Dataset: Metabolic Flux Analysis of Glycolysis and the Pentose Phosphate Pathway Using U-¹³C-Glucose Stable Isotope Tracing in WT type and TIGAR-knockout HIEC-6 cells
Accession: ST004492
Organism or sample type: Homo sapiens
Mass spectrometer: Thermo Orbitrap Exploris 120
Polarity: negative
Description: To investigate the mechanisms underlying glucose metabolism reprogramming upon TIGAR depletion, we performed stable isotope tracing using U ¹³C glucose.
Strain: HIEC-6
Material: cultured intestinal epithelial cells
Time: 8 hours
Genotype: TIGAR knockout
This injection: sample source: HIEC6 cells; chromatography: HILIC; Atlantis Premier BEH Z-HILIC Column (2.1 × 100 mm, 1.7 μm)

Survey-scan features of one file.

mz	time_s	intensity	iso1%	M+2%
446.982	244	8.6e5	-	-
209.004	244	6.0e5	-	-
158.260	244	4.6e5	-	-
291.007	245	1.1e6	-	-
106.784	245	1.0e6	-	-
783.025	245	7.6e5	-	-
269.724	245	4.7e5	-	-
772.997	245	1.5e6	-	-
701.023	245	1.0e6	-	-
692.991	245	9.1e5	-	-
606.883	245	8.6e5	-	-
96.757	245	6.6e5	-	-
798.021	245	6.3e5	-	-
137.759	245	5.9e5	-	-
76.256	245	6.9e5	-	-
973.529	245	6.8e5	-	-
79.561	245	1.7e6	-	-
106.784	245	1.1e6	-	-
117.258	245	4.8e5	-	-
373.011	246	1.1e6	-	-
855.000	246	1.1e6	-	-
88.672	246	8.2e5	-	-
882.052	246	8.1e5	-	-
1014.531	246	7.9e5	-	-
937.003	246	6.4e5	-	-
964.054	246	6.1e5	-	-
70.449	246	1.6e6	-	-
1043.552	246	1.1e6	-	-
390.034	246	8.8e5	-	-
79.448	246	4.9e5	-	-
800.049	246	1.3e6	-	-
554.040	246	1.3e6	-	-
76.256	246	5.7e5	-	-
1020.084	247	1.4e6	-	-
472.037	247	1.0e6	-	-
606.876	247	8.3e5	-	-
158.260	247	4.9e5	-	-
879.073	247	6.8e5	-	-
973.529	247	6.4e5	-	-
178.761	247	4.4e5	-	-
783.025	248	5.4e5	-	-
76.897	248	5.0e5	-	-
551.004	248	1.5e6	-	-
469.007	248	1.2e6	-	-
961.079	248	5.7e5	-	-
775.079	248	1.7e6	50	-
480.001	248	7.2e5	-	-
76.256	249	6.1e5	-	-
387.042	249	1.6e6	-	-
124.002	249	4.7e5	-	-
97.784	249	4.2e5	-	-
973.028	249	1.3e6	-	-
932.026	249	1.2e6	-	-
854.999	249	5.3e5	-	-
921.048	249	6.4e5	-	-
973.529	250	1.0e6	-	-
891.025	250	8.3e5	-	-
1014.029	251	1.6e6	-	-
141.024	251	5.3e5	-	-
862.004	251	4.9e5	-	-
485.003	251	5.3e5	-	-
76.256	251	5.1e5	-	-
209.004	251	3.6e5	-	-
469.007	252	9.8e5	-	-
427.019	252	9.2e5	-	-
932.528	252	7.6e5	-	-
974.031	252	5.3e5	-	-
882.053	252	4.5e5	-	-
305.013	252	1.6e6	-	-
567.006	252	1.1e6	-	-
492.990	252	9.3e5	-	-
447.035	252	5.3e5	-	-
528.985	252	3.4e5	-	-
223.027	252	8.1e5	-	-
140.999	252	4.8e5	-	-
158.260	252	2.9e5	-	-
387.043	253	1.1e6	-	-
410.987	253	1.2e6	-	-
644.991	253	5.3e5	-	-
76.256	253	4.1e5	-	-
308.031	253	3.9e5	-	-
986.011	253	9.1e5	-	-
809.996	253	6.2e5	-	-
328.984	253	4.4e5	-	-
130.087	253	4.3e5	-	-
563.986	254	1.2e6	-	-
645.989	254	9.5e5	-	-
387.010	254	9.5e5	-	-
944.006	254	8.9e5	-	-
305.013	254	8.8e5	-	-
822.006	254	8.5e5	46	-
387.013	254	7.5e5	-	-
658.000	254	6.5e5	-	-
726.994	254	5.3e5	-	-
682.034	254	1.5e6	-	-
509.022	254	1.2e6	-	-
562.988	254	9.5e5	-	-
272.019	254	6.5e5	-	-
821.504	254	3.3e5	-	-
436.025	254	1.6e6	-	-
365.031	254	5.6e5	-	-
903.507	254	5.0e5	-	-
928.043	254	3.7e5	-	-
1010.045	254	3.3e5	-	-
600.031	254	1.7e6	16	-
764.037	254	1.4e6	22	-
354.022	254	1.4e6	-	-
88.561	254	9.4e5	-	-
846.039	254	5.8e5	-	-
727.992	254	5.7e5	-	-
985.510	254	3.7e5	-	-
575.997	254	3.5e5	-	-
691.997	254	2.0e5	-	-
518.028	255	1.4e6	-	-
398.982	255	8.7e5	-	-
1037.991	255	2.9e5	-	-
141.021	255	1.4e6	-	-
305.014	255	7.0e5	-	-
955.987	255	5.0e5	-	-
996.989	255	3.8e5	-	-
318.974	255	2.6e5	-	-
783.025	255	2.3e5	-	-
482.980	255	3.9e5	-	-
235.979	255	2.2e5	-	-
944.508	256	4.1e5	-	-
403.000	256	2.8e5	-	-
833.957	256	2.6e5	-	-
813.015	256	5.2e5	-	-
99.006	256	4.9e5	-	-
1008.969	256	4.9e5	31	-
649.009	256	1.1e6	-	-
731.012	256	8.7e5	22	-
873.985	256	6.0e5	-	-
263.012	256	3.2e5	-	-
551.060	256	3.0e5	-	-
483.987	256	2.1e5	-	-
751.482	256	1.7e5	-	-
400.977	257	2.7e5	-	-
792.483	257	2.6e5	-	-
778.992	257	2.2e5	-	-
927.468	257	2.0e5	-	-
510.025	257	2.0e5	-	-
202.026	257	1.7e5	-	-
791.982	257	5.5e5	-	-
832.983	257	5.2e5	-	-
914.986	257	4.4e5	-	-
997.490	257	2.1e5	-	-
926.967	257	5.0e5	-	-
750.980	257	4.6e5	-	-
967.968	258	3.8e5	-	-
886.467	258	1.9e5	-	-
485.003	258	3.7e5	-	-
1045.055	258	2.4e5	-	-
424.115	258	2.3e5	-	-
860.995	258	2.3e5	-	-
1020.950	258	1.9e5	-	-
854.999	258	1.9e5	-	-
1009.470	258	1.8e5	-	-
365.135	258	1.7e5	-	-
780.001	258	2.8e5	-	-
190.986	258	2.4e5	-	-
833.484	258	2.3e5	-	-
696.989	258	2.1e5	-	-
709.978	258	2.0e5	-	-
897.946	258	1.7e5	-	-
979.949	258	1.8e5	-	-
483.133	258	1.7e5	-	-
885.965	259	2.8e5	40	-
505.115	259	2.5e5	-	-
803.962	259	2.2e5	-	-
128.035	259	2.2e5	-	-
179.056	259	2.1e5	-	-
902.066	259	2.1e5	-	-
423.112	259	1.1e6	-	-
316.979	259	5.8e5	-	-
820.063	259	2.5e5	-	-
844.964	259	4.0e5	-	-
738.060	259	2.6e5	-	-
915.960	259	1.8e5	-	-
656.057	259	4.0e5	24	-
223.028	260	6.2e5	-	-
938.948	260	1.9e5	-	-
191.984	260	6.2e5	-	-
238.969	260	2.9e5	-	-
143.991	260	2.4e5	-	-
74.025	260	8.0e5	-	-
335.148	260	2.2e5	-	-
492.051	261	4.8e5	22	-
574.054	261	4.7e5	-	-
762.961	261	2.0e5	-	-
119.017	261	8.7e5	-	-
141.014	261	3.7e5	-	-
217.003	261	4.2e5	-	-
410.048	261	3.7e5	-	-
328.045	261	2.3e5	-	-
305.079	261	6.3e5	14	-
195.061	261	2.2e5	-	-
343.124	261	2.1e5	-	-
351.067	261	1.7e5	-	-
119.017	262	1.0e6	-	-
